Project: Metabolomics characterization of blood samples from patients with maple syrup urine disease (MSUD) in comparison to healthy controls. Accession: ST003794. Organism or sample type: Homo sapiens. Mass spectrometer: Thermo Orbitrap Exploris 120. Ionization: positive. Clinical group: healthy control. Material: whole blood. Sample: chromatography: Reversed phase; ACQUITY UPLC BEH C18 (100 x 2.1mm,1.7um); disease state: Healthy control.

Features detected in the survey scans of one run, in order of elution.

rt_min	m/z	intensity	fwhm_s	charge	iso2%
2.48	355.2819	7.7e5	5	1	-
2.48	810.6019	7.2e5	37	-	-
2.48	675.5440	5.8e5	36	1	-
2.48	333.3000	4.8e5	5	1	-
2.48	84.2861	4.5e5	8	-	-
2.48	165.1135	3.0e5	17	-	-
2.48	740.5230	2.9e5	31	-	-
2.48	726.5610	2.3e5	6	-	-
2.48	729.5912	2.2e5	32	-	-
2.48	768.5546	1.4e5	21	-	-
2.48	297.2900	1.4e5	4	-	-
2.48	752.5601	1.0e5	15	-	-
2.50	672.4222	3.4e5	8	1	-
2.50	115.1232	2.4e5	93	-	-
2.50	792.5909	1.0e5	15	-	-
2.50	282.2791	1.5e5	5	-	-
2.51	329.2701	1.5e5	24	-	-
2.52	650.4397	8.1e5	9	-	-
2.52	796.0770	9.7e4	21	-	-
2.52	79.0291	1.2e5	37	-	-
2.53	793.0537	1.1e5	12	-	-
2.53	342.2778	1.6e5	31	-	-
2.54	651.4431	3.1e5	9	-	-
2.54	767.5777	1.3e5	20	-	-
2.54	87.4007	1.2e5	38	-	-
2.54	702.5631	3.3e5	36	-	-
2.54	67.0415	1.3e5	69	-	-
2.55	812.6176	3.0e5	41	-	-
2.55	730.5945	1.1e5	25	-	-
2.55	704.5788	8.4e5	35	-	-
2.55	510.3556	2.9e5	16	-	-
2.55	84.5100	1.6e5	48	-	-
2.56	83.0605	7.8e5	1	-	-
2.56	87.0918	7.4e5	1	-	-
2.56	128.1184	5.2e5	1	-	-
2.56	111.0919	4.2e5	1	-	-
2.56	113.1075	2.1e5	1	-	-
2.56	98.5122	4.4e5	6	-	-
2.56	110.5218	9.9e4	3	-	-
2.57	154.9902	1.9e5	6	-	-
2.57	767.5424	1.2e5	33	-	-
2.57	110.0202	1.2e6	6	-	-
2.57	182.9851	6.5e5	6	1	-
2.57	732.5544	5.6e5	38	1	-
2.57	584.4736	4.2e5	6	-	-
2.57	672.5262	1.9e5	7	1	-
2.57	705.5808	1.8e5	36	-	-
2.57	735.5739	1.3e5	30	-	-
2.57	629.5032	1.0e5	7	-	-
2.57	716.5522	1.0e5	6	-	-
2.58	89.5068	2.0e5	6	-	-
2.58	141.9586	1.8e5	6	-	-
2.59	99.0555	3.2e5	1	-	-
2.59	480.4260	3.0e5	6	1	-
2.59	628.4997	2.6e5	7	-	-
2.59	497.4243	2.5e5	7	-	-
2.59	524.4524	9.9e4	7	-	-
2.60	145.1700	1.2e5	31	-	-
2.60	469.3886	9.5e4	4	-	-
2.61	540.4472	5.5e5	7	1	8
2.61	413.3238	4.7e5	6	-	-
2.61	437.4031	2.1e5	6	1	-
2.61	585.4769	1.5e5	7	-	-
2.61	496.4209	9.3e5	7	-	-
2.61	392.3735	9.0e5	6	1	-
2.61	391.3418	3.7e5	6	1	-
2.62	364.3421	8.6e5	7	1	-
2.62	436.3997	8.3e5	6	-	-
2.62	457.3501	4.3e5	6	1	-
2.62	501.3763	1.2e5	6	1	-
2.63	369.2975	4.2e5	6	1	-
2.63	414.3272	1.3e5	5	-	-
2.63	347.3156	1.9e5	7	1	-
2.64	734.5709	3.1e5	40	-	-
2.64	508.3763	1.2e5	15	1	-
2.65	482.3606	1.3e5	16	1	-
2.66	679.3640	1.6e5	4	1	-
2.66	622.3140	1.2e5	4	-	-
2.68	694.4001	1.4e5	4	-	-
2.68	84.2860	5.2e5	15	-	-
2.68	706.5385	1.3e5	42	-	-
2.69	638.3374	1.2e6	4	1	8
2.69	643.2928	3.6e5	4	1	-
2.69	621.3107	3.5e5	4	-	-
2.69	622.4082	2.4e5	12	-	-
2.69	628.1951	2.4e5	5	1	38
2.69	835.6047	1.2e5	20	-	-
2.69	724.5279	1.1e5	26	-	-
2.69	83.0605	7.2e5	1	-	-
2.69	99.0555	5.2e5	1	-	-
2.69	87.0918	3.1e5	1	-	-
2.69	123.0793	3.0e5	1	-	-
2.69	128.1183	2.7e5	1	-	-
2.69	84.0809	1.4e5	3	-	-
2.69	755.5407	1.3e5	8	-	-
2.70	664.3533	1.5e5	2	1	-
2.70	834.6012	2.3e5	11	-	-
2.70	830.5696	1.7e5	5	1	-
2.70	806.5686	1.1e6	8	1	-
2.70	804.5521	9.1e5	5	1	-
2.70	796.5260	5.0e5	9	1	-
2.70	754.5368	2.8e5	6	-	-
2.70	672.4218	2.7e5	4	1	-
2.70	832.5843	2.5e5	6	1	-
2.70	86.8400	1.1e5	5	-	-
2.70	828.5546	9.7e4	5	1	-
2.70	822.5421	9.7e4	8	1	-
2.71	80.0370	4.5e5	87	-	-
2.71	86.7285	2.5e5	5	-	-
2.71	697.5259	1.5e5	7	1	-
2.71	750.5437	1.5e5	21	-	-
2.71	796.5474	1.4e5	5	1	-
2.71	454.3893	1.0e5	4	1	-
2.71	808.5844	1.3e6	8	1	-
2.71	546.3534	4.7e5	8	1	-
2.71	680.4805	4.3e5	8	1	12
2.71	409.3313	2.2e5	4	1	-
2.71	644.3902	1.8e5	4	-	-
2.71	685.4360	1.4e5	6	-	-
2.71	686.4387	1.1e5	7	-	-
2.72	663.4542	2.7e5	8	-	-
2.72	207.1591	2.6e5	75	1	-
2.74	708.5121	6.9e5	14	-	-
2.74	251.1853	2.0e5	74	-	-
2.74	710.5187	1.0e5	13	-	-
2.76	84.2860	4.6e5	2	-	-
2.78	536.1656	2.0e5	9	1	30
2.78	709.5154	3.8e5	14	-	-
2.78	84.3975	2.8e5	47	-	-
2.78	794.6058	2.1e5	47	1	-
2.78	87.1767	1.1e5	49	-	-
2.80	664.4568	1.7e5	14	-	-
2.80	83.0605	7.2e5	1	-	-
2.80	87.0918	4.1e5	1	-	-
2.80	128.1184	3.1e5	1	-	-
2.80	111.0919	3.0e5	1	-	-
2.80	123.0793	1.7e5	1	1	21
2.80	113.0712	1.1e5	2	-	-
2.82	82.0482	1.1e5	75	-	-
2.87	525.3747	5.1e5	35	-	-
2.87	84.2860	4.7e5	5	-	-
2.87	391.2843	1.4e5	3	1	-
2.87	199.1261	1.2e5	77	-	-
2.89	101.0712	1.4e6	1	-	-
2.90	83.0605	5.2e5	1	-	-
2.90	87.0918	5.0e5	1	-	-
2.90	97.0762	3.7e5	1	-	-
2.90	111.0919	3.6e5	1	-	-
2.90	128.1184	2.8e5	1	-	-
2.90	113.1075	2.0e5	1	-	-
2.90	123.0793	1.3e5	1	-	-
2.90	151.0973	1.0e5	1	-	-
2.91	116.1436	6.1e5	49	-	-
2.92	84.2860	3.9e5	2	-	-
2.94	116.1436	5.3e5	5	-	-
2.95	207.1240	1.9e5	99	-	-
2.99	84.2860	3.7e5	3	-	-
3.02	69.0447	8.7e5	43	-	-
3.02	88.0758	3.0e5	98	-	-
3.05	138.0663	9.9e4	86	-	-
3.06	678.4709	1.2e5	22	1	-
3.06	730.5390	1.3e5	28	-	-
3.08	184.9855	4.2e5	5	-	-
3.08	82.0526	2.1e5	71	-	-
3.08	463.3783	1.2e5	8	1	-
3.09	69.0447	7.3e5	6	-	-
3.11	84.2860	3.5e5	3	-	-
3.12	769.5937	1.3e5	25	-	-
3.14	338.3418	1.5e6	5	1	-
3.15	184.9855	5.1e5	4	-	-
3.15	182.9851	2.3e5	12	-	-
3.15	112.0181	1.3e5	18	-	-
3.15	110.0202	2.6e5	12	-	-
3.16	401.3414	3.2e5	6	-	-
3.17	184.9855	5.1e5	3	1	-
3.17	565.5669	1.1e5	15	-	-
3.18	402.3447	1.1e5	6	-	-
3.19	190.9573	1.0e5	42	-	-
3.20	123.0918	1.6e5	88	-	-
3.21	84.2860	3.0e5	2	-	-
3.27	84.2860	2.5e5	1	-	-
3.29	84.2860	2.3e5	6	-	-
3.33	116.1436	5.6e5	32	-	-
3.38	86.0966	1.1e6	4	-	-
3.39	118.1228	3.5e5	4	-	-
3.42	610.6248	1.0e5	29	-	-
3.42	818.6384	1.1e5	10	-	-
3.43	123.0793	2.4e5	1	-	-
3.44	226.9515	1.5e6	2	-	-
3.44	90.9768	1.2e6	3	-	-
3.46	86.0966	1.3e6	11	-	-
3.46	252.2169	2.2e5	52	-	-
3.46	103.9556	1.2e5	9	-	-
3.46	201.2325	2.1e5	9	1	-
3.47	172.1889	2.7e5	11	-	-
3.47	121.9663	2.1e5	8	-	-
3.47	118.1228	5.1e5	6	-	-
3.47	72.0807	1.5e5	56	-	-
3.48	158.9641	9.3e5	3	-	-
3.49	190.9573	1.5e5	9	-	-
3.51	125.0904	3.2e5	86	-	-
3.51	174.2045	1.2e5	10	-	-
3.51	315.1778	1.2e5	12	-	-
3.52	143.1543	5.2e5	8	1	-
3.52	116.1072	4.8e5	84	-	-
3.52	273.1672	4.6e5	16	1	-
3.52	227.9548	1.6e5	8	-	-
3.53	158.9641	1.3e6	5	-	-
3.53	167.1543	1.2e6	8	1	-
3.53	173.2012	9.8e5	12	-	-
3.53	188.9576	1.7e5	9	-	-
3.53	144.1384	1.1e5	8	-	-
3.53	229.1410	9.9e5	12	1	-
3.53	215.1254	3.0e5	13	-	-
3.53	128.1435	1.3e5	10	-	-
3.54	141.1387	3.0e5	7	-	-
3.55	530.8392	1.1e5	8	-	-
3.55	240.2434	1.2e5	6	-	-
3.56	265.1771	4.6e5	4	1	-
3.56	210.1965	1.5e5	6	-	-
3.56	122.0966	1.5e5	6	-	-
3.56	310.9129	1.2e5	7	-	-
3.57	183.0376	1.1e5	12	-	-
3.58	272.1506	2.3e5	2	1	-
3.58	462.8517	1.6e5	8	-	-
3.59	326.8768	4.3e5	10	-	-
3.60	158.9641	1.4e6	2	-	-
3.60	430.9138	8.1e5	7	-	-
3.60	294.9389	6.9e5	8	-	-
3.60	425.2147	6.0e5	13	1	-
3.60	242.9254	5.5e5	8	-	-
3.60	108.0810	2.1e5	3	-	-
3.60	378.9003	1.7e5	7	-	-
3.60	362.9264	9.6e5	8	-	-
3.60	217.1046	7.8e5	6	1	-
3.60	165.1135	6.4e5	6	1	-
3.60	498.9014	3.9e5	8	1	-
3.60	114.0915	3.4e5	1	-	-
3.60	158.0965	3.2e5	2	-	-
3.60	240.1806	2.3e5	16	-	-
3.60	566.8888	2.2e5	6	-	-
3.60	194.1176	2.0e5	5	-	-
3.60	446.8878	1.4e5	6	-	-
3.60	113.1075	1.2e5	9	-	-
3.60	634.8764	1.1e5	6	-	-
3.60	441.1886	1.0e5	4	-	-
3.60	69.0447	8.6e5	5	-	-
3.60	173.0784	3.4e5	4	-	-
3.60	830.5695	1.9e5	2	-	-
3.60	872.5396	1.7e5	4	-	-
3.61	230.1400	3.7e5	1	-	-
3.61	195.1227	2.9e5	3	-	-
3.61	102.0341	2.3e5	1	-	-
3.61	94.0654	1.9e5	1	-	-
3.61	807.0689	1.3e5	4	-	-
3.61	840.6225	1.0e5	5	1	-
3.61	125.0711	3.0e5	3	-	-
3.61	816.6231	2.8e5	16	1	-
3.61	167.0927	1.7e5	1	-	-
3.62	752.5597	1.5e6	1	1	-
3.62	166.0975	6.2e5	2	-	-
3.62	762.5055	6.0e5	1	-	-
3.62	794.5691	5.6e5	2	1	-
3.62	788.5199	5.2e5	2	1	-
3.62	774.5425	4.5e5	1	-	-
3.62	793.5603	3.4e5	2	2	-
3.62	714.5070	3.0e5	1	-	-
3.62	778.5748	3.0e5	1	-	-
3.62	782.0613	2.6e5	4	-	-
3.62	772.6215	2.4e5	1	-	-
3.62	795.0692	2.3e5	3	-	-
3.62	824.5806	1.4e5	1	-	-
3.62	790.5597	1.4e6	1	1	24
3.62	732.5545	1.4e6	1	1	-
3.62	750.5440	1.4e6	1	1	-
3.62	744.5553	1.3e6	1	1	-
3.62	508.3763	1.3e6	1	-	-
3.62	724.5280	1.3e6	1	1	-
3.62	510.3555	1.3e6	1	-	-
3.62	768.5543	1.3e6	1	1	27
3.62	697.5260	1.2e6	1	1	-
3.62	689.5596	1.2e6	1	1	-
3.62	734.5706	1.2e6	1	1	-
3.62	811.6694	1.0e6	1	1	-
3.62	466.3293	9.9e5	1	-	-
3.62	614.3409	8.7e5	1	1	-
3.62	78.1755	8.3e5	1	-	-
3.62	768.5900	8.1e5	1	1	-
3.62	476.2749	7.9e5	1	-	-
3.62	84.3975	7.7e5	1	-	-
3.62	738.5062	7.2e5	1	1	-
3.62	812.5421	7.1e5	2	1	-
3.62	848.5391	6.8e5	4	1	-
3.62	438.2979	6.6e5	1	-	-
3.62	730.5392	6.6e5	1	1	-
3.62	790.5372	6.5e5	1	1	-
3.62	504.3069	6.2e5	1	-	-
3.62	586.3094	6.1e5	1	-	-
3.62	84.5100	5.9e5	1	-	-
3.62	650.4398	5.6e5	1	1	-
3.62	622.4082	5.6e5	1	-	-
3.62	774.5652	5.5e5	1	1	56
3.62	678.4710	5.5e5	1	1	-
3.62	746.6065	5.4e5	1	1	-
3.62	748.5290	5.2e5	1	1	-
3.62	731.6081	5.1e5	1	1	-
3.62	673.5281	5.1e5	2	-	-
3.62	754.5369	5.0e5	1	1	-
3.62	464.3137	4.8e5	1	-	-
3.62	794.6058	4.7e5	2	1	-
3.62	706.5386	4.6e5	1	1	-
3.62	788.5444	4.5e5	1	1	-
3.62	772.5858	4.4e5	1	1	-
3.62	86.9527	4.4e5	1	-	-
3.62	746.5721	4.2e5	1	1	-
3.62	796.5254	4.1e5	2	1	-
3.62	742.5740	4.0e5	1	-	-
3.62	140.0683	4.0e5	2	-	-
3.62	753.0544	3.9e5	1	1	-
3.62	580.3611	3.9e5	1	-	-
3.62	856.5670	3.9e5	1	-	-
3.62	785.6534	3.8e5	1	-	-
3.62	86.7285	3.8e5	2	-	-
3.62	504.3426	3.7e5	1	-	-
3.62	800.5805	3.7e5	1	1	-
3.62	798.5644	3.6e5	2	-	-
3.62	87.4007	3.5e5	1	-	-
3.62	532.3381	3.5e5	1	-	-
3.62	751.5730	3.5e5	1	-	-
3.62	717.5911	3.4e5	1	-	-
3.62	802.5962	3.4e5	1	-	-
3.62	776.5807	3.3e5	1	-	-
3.62	772.5259	3.3e5	1	-	-
3.62	744.5901	3.3e5	1	-	-
3.62	608.3925	3.3e5	1	-	-
3.62	550.3870	3.3e5	1	-	-
3.62	664.4565	3.3e5	1	-	-
3.62	78.2870	3.3e5	1	-	-
3.62	781.0533	3.2e5	2	-	-
3.62	711.5418	3.1e5	1	-	-
3.62	184.0733	3.0e5	1	-	-
3.62	778.5368	3.0e5	2	1	-
3.62	772.5490	3.0e5	2	-	-
3.62	136.0619	3.0e5	1	-	-
3.62	809.6531	2.9e5	1	-	-
3.62	774.6014	2.9e5	1	1	-
3.62	87.1767	2.9e5	1	-	-
3.62	77.9515	2.9e5	1	-	-
3.62	530.3580	2.8e5	1	-	-
3.62	663.4532	2.8e5	1	2	-
3.62	594.3766	2.8e5	1	-	-
3.62	636.4239	2.7e5	1	-	-
3.62	796.5484	2.7e5	1	-	-
3.62	214.2277	2.6e5	2	-	-
3.62	833.6519	2.6e5	1	-	-
3.62	816.5749	2.5e5	1	-	-
3.62	796.6223	2.5e5	1	1	-
3.62	814.5600	2.5e5	1	-	-
3.62	682.3283	2.4e5	1	-	-
3.62	564.3662	2.4e5	1	-	-
3.62	757.6223	2.4e5	1	-	-
3.62	770.0621	2.3e5	2	2	-
3.62	858.5840	2.3e5	2	-	-
3.62	552.3058	2.2e5	1	-	-
3.62	84.6215	2.1e5	1	-	-
3.62	783.0683	2.1e5	4	-	-
3.62	828.5544	2.0e5	2	-	-
3.62	800.5426	2.0e5	2	-	-
3.62	700.4535	1.9e5	1	-	-
3.62	87.0642	1.7e5	1	-	-
3.62	87.5121	1.7e5	1	-	-
3.62	854.5527	1.6e5	2	-	-
3.62	84.5091	1.4e5	1	-	-
3.62	86.8400	1.4e5	1	-	-
3.62	876.5709	1.2e5	9	-	-
3.63	478.2930	1.1e6	1	-	-
3.63	530.3242	8.6e5	1	-	-
3.63	832.5843	5.2e5	3	1	-
3.63	624.3510	4.5e5	1	-	-
3.63	534.2958	3.5e5	1	-	-
3.63	834.6011	3.2e5	1	1	-
3.63	652.3823	3.0e5	1	-	-
3.63	672.4226	2.1e5	1	-	-
3.63	644.3904	1.7e5	1	-	-
3.63	116.0708	1.6e5	1	-	-
3.63	329.2701	1.5e5	3	-	-
3.63	822.5637	1.4e5	1	-	-
3.63	916.5260	1.2e5	10	-	-
3.63	100.1123	1.3e6	1	-	-
3.63	542.3218	1.1e6	1	-	-
3.63	382.2716	8.4e5	2	1	-
3.63	562.3309	5.8e5	3	2	-
3.63	380.2560	5.7e5	2	-	-
3.63	343.2857	5.6e5	3	2	-
3.63	84.0809	4.5e5	4	-	-
3.63	541.3280	2.2e5	2	-	-
3.63	840.5737	1.4e5	2	-	-
3.64	548.3175	1.0e6	3	2	-
3.64	200.9724	4.1e5	3	-	-
3.64	354.9320	2.2e5	1	-	-
